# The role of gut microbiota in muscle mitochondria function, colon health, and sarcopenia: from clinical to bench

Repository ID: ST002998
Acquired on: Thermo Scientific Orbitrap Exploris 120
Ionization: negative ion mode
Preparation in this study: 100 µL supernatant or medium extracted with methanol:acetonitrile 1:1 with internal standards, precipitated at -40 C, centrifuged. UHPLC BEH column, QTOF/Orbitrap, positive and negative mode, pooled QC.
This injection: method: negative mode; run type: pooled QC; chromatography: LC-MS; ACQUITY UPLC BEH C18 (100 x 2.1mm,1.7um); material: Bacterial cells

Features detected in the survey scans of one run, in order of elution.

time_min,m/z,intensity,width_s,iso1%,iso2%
4.68,515.7,1.2e5,2,-,-
4.68,690.3,1.1e5,3,-,-
4.68,104.0,9.8e4,10,-,-
4.68,789.4,9.8e4,6,-,-
4.68,862.9,8.1e4,5,-,-
4.69,578.7,2.4e6,3,-,-
4.69,579.2,1.1e6,3,-,-
4.69,704.6,7.9e5,3,-,-
4.69,1057.4,4.9e5,3,-,-
4.69,1056.9,4.4e5,3,49,-
4.69,878.4,4.3e5,3,-,-
4.69,704.9,4.1e5,3,-,-
4.69,692.2,2.7e5,3,-,-
4.69,878.9,2.7e5,3,-,-
4.69,984.8,2.4e5,2,-,-
4.69,698.6,2.3e5,3,-,-
4.69,985.3,1.9e5,3,-,-
4.69,1047.9,1.4e5,3,-,-
4.69,725.3,1.2e5,3,-,-
4.69,600.2,1.1e5,7,-,-
4.69,692.7,9.4e4,4,-,-
4.69,825.8,7.6e4,3,-,-
4.70,854.8,4.7e5,4,60,-
4.70,855.3,4.3e5,3,21,-
4.70,705.2,3.3e5,4,-,-
4.70,352.1,2.8e5,5,-,-
4.70,631.2,2.5e5,3,-,-
4.70,656.2,2.1e5,3,-,-
4.70,758.6,2.1e5,4,-,-
4.70,727.7,1.8e5,2,-,-
4.70,746.4,1.6e5,2,58,-
4.70,352.6,1.5e5,3,-,-
4.70,846.3,1.3e5,3,-,-
4.70,754.7,1.1e5,3,-,-
4.70,752.3,1.1e5,3,-,-
4.70,256.2,9.0e4,9,-,-
4.70,866.3,8.8e4,5,-,-
4.71,731.2,3.9e5,4,-,-
4.71,730.9,3.4e5,3,-,-
4.71,515.3,2.8e5,3,-,-
